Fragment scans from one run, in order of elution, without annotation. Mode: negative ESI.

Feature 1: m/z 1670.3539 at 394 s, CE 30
{"masses": [797.6552, 798.6548, 78.9577, 168.0423, 304.2296, 304.2696, 713.9780, 1342.6097, 1594.6887, 185.6971],
 "heights": [100, 91, 68, 60, 26, 12, 11, 9, 8, 8]}

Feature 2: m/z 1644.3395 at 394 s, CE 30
{"masses": [304.2517, 78.9576, 711.1519, 772.6318, 798.6578, 168.0419, 461.6649, 259.4157, 102.7751, 80.5435],
 "heights": [100, 53, 41, 41, 37, 36, 26, 25, 24, 24]}

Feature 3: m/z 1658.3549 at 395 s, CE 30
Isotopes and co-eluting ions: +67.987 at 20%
{"masses": [78.9578, 168.0421, 772.6368, 798.6547, 797.6514, 304.2600, 771.6397, 862.3444, 141.7199, 1267.0634],
 "heights": [100, 99, 70, 69, 59, 54, 52, 15, 14, 12]}

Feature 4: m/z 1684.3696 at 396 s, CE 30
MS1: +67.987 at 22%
{"masses": [797.6572, 798.6636, 78.9578, 168.0424, 304.2364, 133.0640, 392.9562, 428.1572, 223.1973, 105.1138],
 "heights": [100, 93, 76, 64, 44, 11, 10, 9, 9, 8]}

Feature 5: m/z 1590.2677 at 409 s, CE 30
{"masses": [333.2824, 304.2280, 304.2661, 781.5947, 262.5511, 332.7497, 788.6306, 90.9294, 83.3247, 265.9140],
 "heights": [100, 44, 38, 35, 21, 21, 20, 18, 18, 18]}

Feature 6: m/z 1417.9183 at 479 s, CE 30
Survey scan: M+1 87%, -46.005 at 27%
{"masses": [253.2169, 279.2321, 304.2485, 1417.9083, 152.9952, 291.3386, 1008.7368, 956.6772, 828.1747, 110.1309],
 "heights": [100, 91, 56, 43, 16, 12, 12, 11, 11, 10]}

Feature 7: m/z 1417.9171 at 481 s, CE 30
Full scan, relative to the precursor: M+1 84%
{"masses": [279.2331, 253.2163, 152.9948, 1417.9141, 304.2424, 227.2026, 827.4293, 712.4668, 415.2242, 458.5067],
 "heights": [100, 62, 37, 35, 24, 10, 9, 8, 5, 5]}

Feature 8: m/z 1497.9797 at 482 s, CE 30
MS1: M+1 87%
{"masses": [279.2330, 304.2500, 152.9947, 78.9577, 745.4803, 329.2484, 695.4645, 415.2260, 399.7516, 666.0630],
 "heights": [100, 36, 34, 33, 11, 10, 10, 9, 8, 7]}

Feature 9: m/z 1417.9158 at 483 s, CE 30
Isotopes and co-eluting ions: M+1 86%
{"masses": [279.2327, 253.2170, 304.2479, 1417.9006, 152.9953, 78.9581, 567.4238, 1231.9272, 227.2005, 920.5380],
 "heights": [100, 67, 45, 20, 16, 12, 12, 11, 11, 11]}

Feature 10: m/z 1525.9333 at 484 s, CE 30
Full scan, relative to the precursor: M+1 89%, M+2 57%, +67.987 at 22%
{"masses": [279.2328, 304.2644, 304.2235, 131.9254, 1377.0793, 1380.1653, 711.3234, 154.1074, 139.8906, 145.9258],
 "heights": [100, 91, 75, 47, 46, 46, 43, 43, 40, 39]}

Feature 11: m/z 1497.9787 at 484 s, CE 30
{"masses": [279.2332, 152.9949, 78.9577, 695.4639, 304.2356, 415.2255, 329.2487, 745.4798, 671.6121, 421.2170],
 "heights": [100, 44, 30, 17, 15, 9, 9, 8, 5, 5]}

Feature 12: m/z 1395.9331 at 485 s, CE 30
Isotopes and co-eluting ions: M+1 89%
{"masses": [279.2326, 253.2177, 152.9948, 78.9577, 227.2004, 304.2396, 415.2220, 643.4294, 433.2353, 669.4482],
 "heights": [100, 50, 47, 39, 20, 19, 17, 8, 5, 5]}

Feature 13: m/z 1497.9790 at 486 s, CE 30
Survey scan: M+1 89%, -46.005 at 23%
{"masses": [279.2327, 152.9950, 78.9577, 304.2493, 415.2248, 712.4835, 189.7977, 965.7988, 643.2618],
 "heights": [100, 39, 31, 24, 8, 5, 4, 4, 4]}

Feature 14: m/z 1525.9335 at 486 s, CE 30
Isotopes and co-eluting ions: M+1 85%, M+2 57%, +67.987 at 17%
{"masses": [304.2411, 279.2320, 644.8931, 711.3369, 119.5290, 930.6764, 919.9641, 133.2017, 149.4547, 486.6294],
 "heights": [100, 90, 29, 28, 24, 21, 21, 21, 21, 20]}

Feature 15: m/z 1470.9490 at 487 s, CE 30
{"masses": [279.2330, 280.2366, 152.9948, 1470.9576, 78.9577, 415.2247, 853.4365, 854.4393, 254.9444, 304.2318],
 "heights": [100, 27, 24, 11, 10, 8, 6, 5, 4, 4]}

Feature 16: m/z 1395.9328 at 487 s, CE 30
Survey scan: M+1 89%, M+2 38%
{"masses": [279.2322, 152.9953, 78.9580, 253.2190, 227.2017, 304.2297, 304.2651, 711.3282, 1004.2332, 191.9666],
 "heights": [100, 64, 50, 41, 31, 28, 16, 15, 14, 13]}

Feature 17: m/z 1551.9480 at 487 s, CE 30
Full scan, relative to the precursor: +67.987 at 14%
{"masses": [279.2330, 304.2499, 711.2214, 305.7833, 218.9034, 184.2185, 441.7704, 298.7159, 339.2621, 209.8374],
 "heights": [100, 83, 23, 19, 19, 18, 18, 17, 17, 17]}

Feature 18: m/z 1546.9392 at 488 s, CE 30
{"masses": [304.2291, 304.2634, 741.7787, 740.0034, 711.2245, 436.9886, 1526.0162, 639.2484, 146.4754, 245.1205],
 "heights": [100, 71, 65, 65, 63, 62, 57, 55, 54, 47]}

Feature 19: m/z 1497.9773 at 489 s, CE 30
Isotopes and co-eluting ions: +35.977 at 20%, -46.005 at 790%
{"masses": [279.2326, 304.2520, 152.9949, 712.4060, 78.9578, 1332.5485, 70.0695, 129.1063, 1100.4785, 164.0051],
 "heights": [100, 79, 33, 26, 19, 18, 16, 15, 14, 12]}

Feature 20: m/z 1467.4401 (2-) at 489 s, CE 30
{"masses": [279.2328, 304.2351, 166.5180, 711.2087, 970.6627, 280.2347, 75.9175, 1345.4467, 169.8160, 589.0051],
 "heights": [100, 36, 18, 15, 13, 13, 12, 12, 11, 11]}

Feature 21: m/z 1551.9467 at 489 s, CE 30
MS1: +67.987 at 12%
{"masses": [279.2325, 304.2552, 509.2702, 1469.9434, 267.5226, 142.7862, 109.3655, 140.1361],
 "heights": [100, 59, 14, 12, 11, 11, 11, 10]}

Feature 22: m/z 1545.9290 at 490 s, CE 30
{"masses": [304.2585, 436.9965, 344.9465, 194.9014, 91.7762, 175.5535, 1352.3169, 322.8977, 73.2474, 605.9051],
 "heights": [100, 90, 41, 31, 30, 29, 28, 28, 28, 25]}

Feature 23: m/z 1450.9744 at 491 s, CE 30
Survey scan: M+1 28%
{"masses": [279.2329, 280.2364, 152.9949, 78.9577, 281.2391, 697.4722, 696.4687, 415.2259, 1450.9771, 416.2300],
 "heights": [100, 69, 48, 39, 19, 14, 14, 13, 11, 11]}

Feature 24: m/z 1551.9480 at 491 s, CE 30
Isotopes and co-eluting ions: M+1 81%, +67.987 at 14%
{"masses": [279.2335, 304.2341, 152.9950, 711.1960, 78.9579, 1012.3307, 437.2486, 100.6757, 80.1431, 1278.8157],
 "heights": [100, 45, 14, 13, 12, 12, 11, 10, 10, 10]}

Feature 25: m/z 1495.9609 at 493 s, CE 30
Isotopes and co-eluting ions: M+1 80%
{"masses": [279.2325, 304.2516, 152.9951, 305.2491, 708.4592, 1202.1891, 642.7039, 73.9281],
 "heights": [100, 32, 17, 12, 9, 8, 8, 7]}

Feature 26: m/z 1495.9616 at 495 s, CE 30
{"masses": [279.2328, 152.9950, 305.2483, 1495.9709, 415.2278, 78.9578, 304.2307, 254.9457, 879.4521, 853.4343],
 "heights": [100, 23, 21, 17, 8, 8, 7, 3, 2, 2]}

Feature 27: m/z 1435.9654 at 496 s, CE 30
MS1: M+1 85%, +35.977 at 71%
{"masses": [279.2329, 152.9954, 78.9582, 267.2344, 304.2305, 711.9763, 415.2276, 308.9844, 471.6973, 82.1013],
 "heights": [100, 35, 27, 24, 22, 9, 8, 6, 6, 6]}

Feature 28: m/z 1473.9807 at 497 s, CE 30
{"masses": [279.2328, 152.9948, 78.9577, 305.2484, 415.2255, 721.4818, 695.4656, 1473.9783, 433.2365, 96.9685],
 "heights": [100, 39, 29, 23, 16, 11, 11, 6, 5, 4]}

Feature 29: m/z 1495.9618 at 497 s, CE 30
{"masses": [279.2331, 152.9946, 305.2493, 304.2412, 78.9577, 1495.9685, 879.4509, 415.2270, 254.9450, 853.4378],
 "heights": [100, 28, 25, 14, 13, 8, 5, 5, 4, 4]}

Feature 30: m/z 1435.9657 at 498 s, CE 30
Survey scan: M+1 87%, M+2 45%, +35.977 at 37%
{"masses": [279.2327, 152.9947, 267.2337, 78.9578, 304.2563, 1435.9579, 415.2253, 683.4578, 711.2271, 420.7058],
 "heights": [100, 36, 35, 31, 26, 21, 10, 9, 8, 8]}

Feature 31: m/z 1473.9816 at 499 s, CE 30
{"masses": [279.2329, 152.9948, 78.9577, 305.2487, 415.2257, 695.4638, 721.4829, 433.2381, 1473.9813, 304.2435],
 "heights": [100, 42, 30, 21, 17, 12, 9, 7, 6, 6]}

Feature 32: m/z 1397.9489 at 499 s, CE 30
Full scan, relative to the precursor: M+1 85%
{"masses": [279.2337, 253.2189, 152.9951, 78.9578, 281.2484, 304.2663, 304.2291, 711.1329, 671.4695, 227.2016],
 "heights": [100, 100, 77, 48, 47, 23, 21, 15, 15, 12]}

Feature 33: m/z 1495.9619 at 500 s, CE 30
{"masses": [279.2328, 304.2364, 305.2498, 152.9952, 697.3604, 115.1562, 78.9578, 187.0440, 228.7718, 843.7701],
 "heights": [100, 34, 16, 12, 9, 8, 8, 7, 7, 7]}

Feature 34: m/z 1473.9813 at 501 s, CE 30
{"masses": [279.2333, 152.9949, 78.9577, 281.2487, 305.2496, 304.2307, 415.2258, 303.2336, 1473.9763, 719.4665],
 "heights": [100, 54, 42, 18, 16, 16, 13, 12, 12, 6]}

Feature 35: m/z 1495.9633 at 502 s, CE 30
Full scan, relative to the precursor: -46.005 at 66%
{"masses": [279.2333, 304.2629, 152.9950, 281.2489, 304.2195, 78.9578, 1495.9520, 174.1537, 136.0587, 140.9860],
 "heights": [100, 34, 33, 17, 12, 9, 9, 8, 7, 6]}

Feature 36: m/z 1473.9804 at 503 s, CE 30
{"masses": [279.2330, 152.9948, 78.9577, 281.2483, 415.2248, 303.2335, 697.4825, 719.4635, 1473.9811, 96.9683],
 "heights": [100, 54, 35, 31, 15, 14, 11, 8, 7, 7]}

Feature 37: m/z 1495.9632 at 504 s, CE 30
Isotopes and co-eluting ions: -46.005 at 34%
{"masses": [279.2327, 152.9949, 281.2489, 304.2318, 280.2364, 78.9579, 415.2248, 303.2337, 1445.2310, 1097.7467],
 "heights": [100, 38, 35, 31, 28, 10, 8, 8, 7, 7]}

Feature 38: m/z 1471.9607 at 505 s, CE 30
{"masses": [279.2330, 304.2449, 281.2491, 152.9951, 1471.9589, 415.2236, 78.9581, 746.7332, 444.0266, 168.8575],
 "heights": [100, 36, 28, 12, 9, 8, 8, 7, 7, 6]}

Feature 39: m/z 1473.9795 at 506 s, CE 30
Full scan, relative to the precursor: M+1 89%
{"masses": [279.2329, 152.9948, 78.9577, 281.2483, 303.2331, 415.2258, 304.2371, 1473.9601, 697.4810, 719.4622],
 "heights": [100, 50, 38, 32, 14, 13, 8, 7, 6, 6]}

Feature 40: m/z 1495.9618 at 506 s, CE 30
{"masses": [279.2333, 304.2477, 281.2493, 152.9948, 303.2340, 470.7142, 610.9147, 457.6722, 211.0068],
 "heights": [100, 46, 38, 13, 12, 10, 9, 9, 8]}

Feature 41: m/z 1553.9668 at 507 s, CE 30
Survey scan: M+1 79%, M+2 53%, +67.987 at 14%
{"masses": [279.2321, 304.2501, 711.1979, 152.9948, 1487.0724, 811.3673, 139.7720, 305.6481, 159.2887, 829.8676],
 "heights": [100, 78, 23, 21, 18, 17, 17, 17, 16, 16]}

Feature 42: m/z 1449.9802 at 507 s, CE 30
{"masses": [279.2330, 152.9949, 78.9578, 281.2488, 415.2257, 695.4662, 697.4817, 1449.9824, 433.2368, 96.9681],
 "heights": [100, 38, 27, 20, 18, 14, 11, 9, 7, 4]}

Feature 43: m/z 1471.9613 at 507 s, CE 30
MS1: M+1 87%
{"masses": [279.2328, 281.2485, 152.9948, 1471.9639, 415.2258, 78.9577, 855.4567, 853.4379, 254.9440, 304.2630],
 "heights": [100, 25, 21, 18, 10, 9, 7, 6, 4, 3]}

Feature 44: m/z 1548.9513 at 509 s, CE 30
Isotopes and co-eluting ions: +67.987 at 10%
{"masses": [304.2549, 711.1957, 755.2319, 102.9341, 1139.7502, 313.1066, 975.0952, 124.4927, 999.2934, 74.9449],
 "heights": [100, 32, 28, 23, 23, 23, 23, 22, 22, 21]}

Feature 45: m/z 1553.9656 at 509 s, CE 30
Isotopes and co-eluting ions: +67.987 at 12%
{"masses": [279.2318, 304.2339, 281.2484, 152.9954, 711.2706, 1125.7848, 167.4929, 165.5924, 262.6920, 868.3398],
 "heights": [100, 62, 32, 22, 21, 19, 18, 17, 17, 16]}

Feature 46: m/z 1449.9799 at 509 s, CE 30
{"masses": [279.2329, 152.9949, 78.9577, 281.2486, 415.2259, 697.4814, 695.4665, 1449.9755, 433.2353, 96.9684],
 "heights": [100, 37, 27, 25, 14, 11, 11, 7, 6, 3]}

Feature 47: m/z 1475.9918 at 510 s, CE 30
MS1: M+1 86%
{"masses": [279.2329, 152.9949, 78.9578, 307.2646, 415.2262, 723.4946, 695.4644, 433.2347, 96.9682, 280.2358],
 "heights": [100, 33, 28, 20, 11, 7, 6, 5, 4, 4]}

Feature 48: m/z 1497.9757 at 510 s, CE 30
{"masses": [279.2332, 304.2430, 307.2624, 152.9949, 415.2295, 711.1558, 1149.0554, 616.5836, 216.7876, 435.3567],
 "heights": [100, 31, 14, 14, 10, 8, 8, 7, 7, 7]}

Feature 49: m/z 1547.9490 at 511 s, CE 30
{"masses": [304.2408, 436.9965, 239.6181, 711.1768, 78.6463, 448.2242, 279.2344, 809.0592, 95.9844, 300.7450],
 "heights": [100, 32, 25, 23, 23, 21, 20, 20, 19, 17]}

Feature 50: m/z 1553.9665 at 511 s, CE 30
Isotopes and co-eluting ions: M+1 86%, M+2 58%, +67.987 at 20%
{"masses": [304.2354, 279.2334, 711.2961, 456.0033, 688.8824, 1187.2710, 152.9952, 457.3704, 1228.9594, 120.8323],
 "heights": [100, 94, 29, 24, 23, 23, 23, 23, 22, 19]}

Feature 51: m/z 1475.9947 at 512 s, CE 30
{"masses": [279.2329, 152.9948, 280.2363, 78.9578, 307.2644, 415.2262, 281.2425, 308.2661, 696.4691, 416.2307],
 "heights": [100, 50, 48, 39, 20, 14, 11, 11, 10, 9]}

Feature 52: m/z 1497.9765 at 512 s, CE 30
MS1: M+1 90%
{"masses": [279.2331, 152.9951, 307.2645, 415.2269, 1497.9619, 78.9576, 254.9450, 304.2289, 304.2689, 305.2485],
 "heights": [100, 27, 24, 13, 12, 12, 6, 6, 5, 4]}

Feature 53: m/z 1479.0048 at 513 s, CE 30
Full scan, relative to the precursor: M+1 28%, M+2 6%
{"masses": [279.2332, 78.9578, 280.2372, 152.9944, 304.2585, 281.2408, 308.2692, 307.2616, 1479.0105, 304.2242],
 "heights": [100, 67, 67, 49, 21, 14, 12, 10, 8, 8]}

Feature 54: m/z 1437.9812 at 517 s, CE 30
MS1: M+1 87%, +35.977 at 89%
{"masses": [279.2338, 152.9946, 304.2612, 78.9579, 304.2271, 281.2480, 136.9271],
 "heights": [100, 54, 21, 18, 17, 16, 8]}

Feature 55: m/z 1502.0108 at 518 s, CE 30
{"masses": [279.2330, 152.9946, 78.9578, 307.2653, 304.2630, 305.2490, 415.2276, 1155.9335, 721.4883, 1100.9082],
 "heights": [100, 45, 32, 30, 11, 10, 9, 7, 7, 6]}

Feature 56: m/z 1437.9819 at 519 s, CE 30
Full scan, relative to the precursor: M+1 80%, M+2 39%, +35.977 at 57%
{"masses": [279.2322, 152.9948, 78.9578, 267.2336, 304.2666, 304.2271, 281.2474, 711.2162, 148.1877, 258.0651],
 "heights": [100, 68, 62, 34, 32, 31, 25, 23, 16, 15]}

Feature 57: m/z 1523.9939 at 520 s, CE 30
{"masses": [279.2317, 304.2368, 152.9948, 1523.9873, 305.2541, 712.9318, 162.7697, 268.6150, 97.7129, 734.8080],
 "heights": [100, 47, 23, 15, 13, 12, 11, 11, 11, 10]}

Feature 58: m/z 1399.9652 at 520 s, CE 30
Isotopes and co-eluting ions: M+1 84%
{"masses": [281.2500, 152.9948, 253.2171, 78.9578, 279.2317, 227.2014, 304.2311, 711.1404, 671.4660, 304.2670],
 "heights": [100, 84, 71, 52, 47, 24, 24, 22, 21, 17]}

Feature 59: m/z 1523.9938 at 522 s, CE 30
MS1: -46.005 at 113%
{"masses": [279.2336, 304.2417, 152.9951, 281.2495, 1099.2649, 1098.9398, 90.7374, 199.3561, 241.5996, 427.1049],
 "heights": [100, 40, 38, 12, 10, 10, 9, 9, 8, 7]}

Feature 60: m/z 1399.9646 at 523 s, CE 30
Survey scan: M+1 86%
{"masses": [281.2482, 152.9949, 253.2175, 78.9578, 227.2016, 279.2327, 1399.9559, 304.2285, 304.2689, 417.2450],
 "heights": [100, 78, 50, 47, 42, 38, 21, 15, 12, 11]}

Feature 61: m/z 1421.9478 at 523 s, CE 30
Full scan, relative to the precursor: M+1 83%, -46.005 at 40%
{"masses": [304.2359, 281.2481, 1421.9380, 279.2329, 253.2178, 152.9952, 711.1467, 183.0996],
 "heights": [100, 60, 54, 49, 40, 35, 29, 26]}

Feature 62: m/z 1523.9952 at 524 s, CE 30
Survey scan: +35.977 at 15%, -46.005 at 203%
{"masses": [279.2336, 304.2632, 152.9949, 1209.4243, 858.9642, 374.1424, 99.0316, 225.2032, 96.5933, 133.6766],
 "heights": [100, 66, 24, 21, 19, 19, 18, 18, 17, 17]}

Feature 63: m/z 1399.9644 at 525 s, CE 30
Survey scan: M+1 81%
{"masses": [281.2483, 152.9948, 279.2332, 78.9576, 253.2187, 255.2331, 227.2014, 304.2316, 1399.9456, 417.2445],
 "heights": [100, 81, 72, 61, 51, 49, 26, 22, 8, 8]}

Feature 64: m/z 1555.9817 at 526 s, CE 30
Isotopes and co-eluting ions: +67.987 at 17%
{"masses": [304.2495, 279.2327, 281.2488, 152.9950, 207.0957, 75.3426, 829.7883, 105.6961, 756.1649, 945.7882],
 "heights": [100, 89, 75, 30, 21, 21, 20, 20, 20, 19]}

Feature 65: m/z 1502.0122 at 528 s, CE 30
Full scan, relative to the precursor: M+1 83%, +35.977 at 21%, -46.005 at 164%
{"masses": [279.2340, 304.2516, 152.9949, 78.9580, 281.2477, 712.4429, 307.2632, 345.3702, 320.4831, 352.1820],
 "heights": [100, 69, 59, 48, 27, 16, 16, 14, 14, 14]}

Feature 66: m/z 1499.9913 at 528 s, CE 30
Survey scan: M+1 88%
{"masses": [279.2329, 304.2460, 281.2480, 307.2640, 152.9942, 415.2250, 1499.9827, 509.1327, 223.0221, 254.9425],
 "heights": [100, 40, 31, 26, 26, 13, 13, 8, 8, 7]}

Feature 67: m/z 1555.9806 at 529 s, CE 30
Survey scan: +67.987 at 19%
{"masses": [279.2334, 281.2487, 304.2610, 712.5068, 152.9948, 1460.7129, 784.0054, 198.4253, 81.4433, 535.8560],
 "heights": [100, 89, 74, 44, 40, 24, 20, 20, 19, 18]}

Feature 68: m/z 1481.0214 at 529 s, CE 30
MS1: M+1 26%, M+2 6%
{"masses": [279.2334, 304.2308, 152.9946, 280.2363, 78.9575, 549.3301, 308.2689, 1082.0188],
 "heights": [100, 96, 49, 47, 35, 28, 26, 23]}

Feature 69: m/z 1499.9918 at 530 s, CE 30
{"masses": [279.2330, 304.2609, 281.2481, 152.9957, 280.2361, 78.9575, 1085.6443, 948.1916, 1445.8275, 77.9277],
 "heights": [100, 70, 61, 37, 25, 24, 17, 17, 17, 17]}

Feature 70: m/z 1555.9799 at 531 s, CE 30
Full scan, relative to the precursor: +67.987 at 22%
{"masses": [304.2371, 279.2321, 281.2514, 713.2136, 882.4442, 110.3052, 106.2452, 631.1047, 128.9012, 1415.6376],
 "heights": [100, 73, 32, 23, 21, 21, 21, 20, 20, 19]}

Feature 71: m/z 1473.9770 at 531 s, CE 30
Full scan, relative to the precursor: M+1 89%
{"masses": [279.2328, 281.2484, 152.9947, 1473.9777, 855.4540, 78.9575, 415.2258, 304.2370, 417.2401, 254.9441],
 "heights": [100, 88, 31, 23, 14, 12, 10, 9, 8, 4]}

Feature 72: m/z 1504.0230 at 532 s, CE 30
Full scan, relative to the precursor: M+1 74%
{"masses": [279.2330, 304.2369, 307.2647, 152.9948, 711.1806, 78.9575, 745.5703, 455.1050, 134.0341, 951.7100],
 "heights": [100, 90, 43, 41, 32, 26, 24, 20, 19, 19]}

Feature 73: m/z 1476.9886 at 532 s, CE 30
{"masses": [304.2324, 279.2336, 281.2488, 153.0331, 711.1580, 280.2368, 633.2051, 70.0731, 1284.6736],
 "heights": [100, 41, 29, 27, 27, 25, 25, 25, 24]}

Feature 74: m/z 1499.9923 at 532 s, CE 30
{"masses": [279.2329, 281.2490, 152.9948, 307.2650, 1499.9758, 78.9579, 304.2310, 415.2256, 855.4509, 254.9442],
 "heights": [100, 45, 31, 29, 19, 17, 14, 8, 7, 6]}

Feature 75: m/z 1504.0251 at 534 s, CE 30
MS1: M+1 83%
{"masses": [279.2325, 307.2636, 152.9945, 304.2487, 78.9579, 723.5015, 720.1853, 969.2645, 1048.5330, 415.2246],
 "heights": [100, 68, 54, 47, 38, 12, 9, 9, 9, 8]}

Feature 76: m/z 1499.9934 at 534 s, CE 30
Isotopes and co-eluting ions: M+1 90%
{"masses": [279.2328, 281.2485, 152.9949, 304.2504, 307.2650, 1499.9771, 78.9577, 712.5175, 305.2477, 131.1605],
 "heights": [100, 42, 28, 24, 18, 10, 9, 6, 5, 5]}

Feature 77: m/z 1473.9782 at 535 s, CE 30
{"masses": [281.2489, 279.2337, 152.9949, 304.2649, 304.2234, 712.3740, 78.9578, 204.2531, 199.8157],
 "heights": [100, 72, 41, 23, 21, 15, 12, 11, 9]}

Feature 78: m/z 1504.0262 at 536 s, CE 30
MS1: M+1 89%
{"masses": [279.2330, 152.9953, 307.2649, 78.9579, 304.2287, 305.2498, 113.4687, 1172.3282, 1036.7429, 723.4960],
 "heights": [100, 58, 54, 43, 25, 14, 13, 12, 12, 11]}

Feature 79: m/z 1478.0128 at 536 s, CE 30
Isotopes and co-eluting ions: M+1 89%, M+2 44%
{"masses": [279.2327, 152.9949, 281.2484, 78.9577, 307.2647, 415.2255, 304.2429, 1477.9967, 723.4977, 305.2478],
 "heights": [100, 62, 53, 40, 23, 13, 13, 12, 11, 11]}

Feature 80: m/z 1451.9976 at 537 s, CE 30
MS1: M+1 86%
{"masses": [279.2329, 281.2490, 152.9949, 78.9577, 304.2646, 304.2238, 697.4848, 279.2656, 415.2281, 1451.9886],
 "heights": [100, 86, 60, 36, 16, 11, 10, 8, 8, 8]}

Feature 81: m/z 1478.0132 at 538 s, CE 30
{"masses": [279.2333, 152.9945, 281.2484, 78.9579, 304.2307, 712.4088, 307.2649, 415.2237, 305.2469, 526.4963],
 "heights": [100, 79, 69, 49, 29, 13, 12, 11, 11, 9]}

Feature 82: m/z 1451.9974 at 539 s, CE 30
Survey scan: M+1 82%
{"masses": [279.2327, 281.2484, 152.9945, 78.9578, 304.2650, 304.2237, 255.2339, 711.2204, 766.7863, 675.9016],
 "heights": [100, 89, 72, 41, 28, 17, 15, 13, 11, 11]}

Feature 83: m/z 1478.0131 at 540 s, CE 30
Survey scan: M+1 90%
{"masses": [281.2504, 279.2325, 152.9949, 78.9577, 304.2596, 712.4841, 307.2652, 697.4808, 375.7392, 1188.6700],
 "heights": [100, 90, 84, 61, 49, 17, 15, 13, 12, 11]}

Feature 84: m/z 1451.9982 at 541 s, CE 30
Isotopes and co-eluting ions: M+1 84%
{"masses": [281.2486, 152.9948, 279.2332, 255.2324, 78.9578, 304.2643, 697.4813, 1451.9871, 711.1837],
 "heights": [100, 92, 79, 48, 30, 29, 27, 23, 17]}

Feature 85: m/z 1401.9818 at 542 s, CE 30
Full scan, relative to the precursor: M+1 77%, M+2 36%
{"masses": [255.2329, 281.2487, 152.9950, 304.2525, 78.9580, 253.2173, 565.7307, 127.0280, 329.3724, 625.5231],
 "heights": [100, 77, 61, 49, 40, 14, 12, 11, 10, 10]}

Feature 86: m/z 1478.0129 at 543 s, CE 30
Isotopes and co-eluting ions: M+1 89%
{"masses": [281.2490, 304.2576, 152.9952, 279.2338, 78.9577, 711.2410, 93.1223, 302.9362],
 "heights": [100, 75, 74, 37, 22, 20, 18, 16]}

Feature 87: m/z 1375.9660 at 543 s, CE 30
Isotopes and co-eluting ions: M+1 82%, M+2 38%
{"masses": [255.2328, 152.9950, 78.9575, 304.2314, 281.2486, 227.2021, 279.2332, 253.2171, 645.4492, 1310.0570],
 "heights": [100, 42, 40, 31, 29, 14, 14, 13, 9, 9]}

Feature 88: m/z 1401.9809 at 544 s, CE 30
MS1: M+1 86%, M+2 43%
{"masses": [255.2328, 152.9949, 281.2487, 78.9577, 279.2329, 391.2252, 671.4659, 1401.9774, 253.2184, 304.2332],
 "heights": [100, 60, 55, 43, 35, 15, 13, 12, 11, 8]}

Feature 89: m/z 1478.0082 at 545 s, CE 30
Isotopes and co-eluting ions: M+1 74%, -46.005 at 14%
{"masses": [281.2485, 152.9956, 279.2343, 304.2368, 78.9577, 283.2646, 712.4734, 507.2762, 994.7626, 1447.2996],
 "heights": [100, 64, 59, 51, 49, 34, 16, 11, 10, 10]}

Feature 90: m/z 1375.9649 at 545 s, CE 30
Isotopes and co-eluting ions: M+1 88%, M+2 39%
{"masses": [255.2329, 304.2568, 152.9948, 78.9578, 391.2251, 170.1415, 279.2315, 193.1296, 281.2462, 1037.4672],
 "heights": [100, 47, 43, 23, 13, 12, 12, 11, 11, 11]}

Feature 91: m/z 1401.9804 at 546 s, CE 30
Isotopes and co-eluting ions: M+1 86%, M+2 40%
{"masses": [255.2328, 152.9947, 78.9578, 281.2494, 279.2327, 391.2256, 1401.9658, 304.2528, 671.4681, 673.4829],
 "heights": [100, 55, 45, 44, 31, 22, 17, 16, 14, 14]}

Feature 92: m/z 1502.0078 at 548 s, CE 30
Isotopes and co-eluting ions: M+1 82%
{"masses": [281.2489, 304.2342, 279.2337, 152.9953, 364.5582, 1259.2964, 342.3104, 101.4782],
 "heights": [100, 87, 76, 36, 23, 19, 18, 16]}

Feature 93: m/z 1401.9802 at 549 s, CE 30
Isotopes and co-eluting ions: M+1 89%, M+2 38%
{"masses": [255.2335, 152.9949, 281.2492, 78.9578, 304.2577, 279.2343, 673.4855, 253.2171, 671.4623, 1367.6440],
 "heights": [100, 53, 43, 36, 23, 20, 9, 7, 6, 5]}

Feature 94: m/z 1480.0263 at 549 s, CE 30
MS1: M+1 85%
{"masses": [279.2331, 281.2490, 152.9950, 78.9577, 307.2663, 304.2421, 309.2798, 415.2245, 1480.0200, 417.2371],
 "heights": [100, 96, 79, 49, 33, 21, 18, 15, 8, 7]}

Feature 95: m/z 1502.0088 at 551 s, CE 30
{"masses": [281.2492, 279.2331, 304.2464, 309.2811, 307.2650, 712.6428, 78.9579, 421.3108, 77.0210, 140.1825],
 "heights": [100, 84, 78, 25, 19, 19, 16, 15, 12, 12]}

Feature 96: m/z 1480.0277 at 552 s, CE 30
{"masses": [279.2326, 152.9947, 281.2484, 304.2388, 78.9577, 280.2366, 711.2771, 282.2516, 711.4143, 792.5369],
 "heights": [100, 97, 77, 75, 69, 26, 20, 18, 17, 15]}

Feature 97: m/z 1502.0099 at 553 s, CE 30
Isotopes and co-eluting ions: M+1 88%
{"masses": [304.2416, 279.2318, 281.2474, 152.9941, 711.2833, 620.4245, 1501.9946, 986.2703, 150.0828, 1129.0964],
 "heights": [100, 76, 69, 26, 26, 22, 21, 20, 18, 18]}

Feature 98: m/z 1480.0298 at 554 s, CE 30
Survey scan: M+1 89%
{"masses": [279.2332, 281.2499, 152.9955, 78.9578, 304.2579, 309.2805, 307.2650, 417.2449, 712.4177, 283.2622],
 "heights": [100, 97, 82, 66, 60, 22, 18, 17, 17, 13]}

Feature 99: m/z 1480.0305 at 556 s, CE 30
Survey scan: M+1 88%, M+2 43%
{"masses": [304.2555, 279.2335, 281.2485, 78.9580, 152.9950, 954.1757, 304.2197, 144.8196, 85.9018, 79.0225],
 "heights": [100, 87, 78, 41, 36, 22, 21, 19, 19, 19]}

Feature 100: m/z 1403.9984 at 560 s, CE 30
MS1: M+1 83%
{"masses": [255.2327, 152.9948, 281.2485, 78.9577, 304.2589, 673.4819, 391.2266, 304.2217, 1403.9982, 711.3220],
 "heights": [100, 50, 44, 22, 13, 12, 7, 6, 5, 5]}

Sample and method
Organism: Homo sapiens
Mass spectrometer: Thermo Q Exactive HF hybrid Orbitrap
This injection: material: iPSC-derived cardiomyocytes; method: reversed phase C18, negative mode; time: 6 days; treatment: fatty acid supplementation; mass range: highmz; genotype: HADHA knockout
Data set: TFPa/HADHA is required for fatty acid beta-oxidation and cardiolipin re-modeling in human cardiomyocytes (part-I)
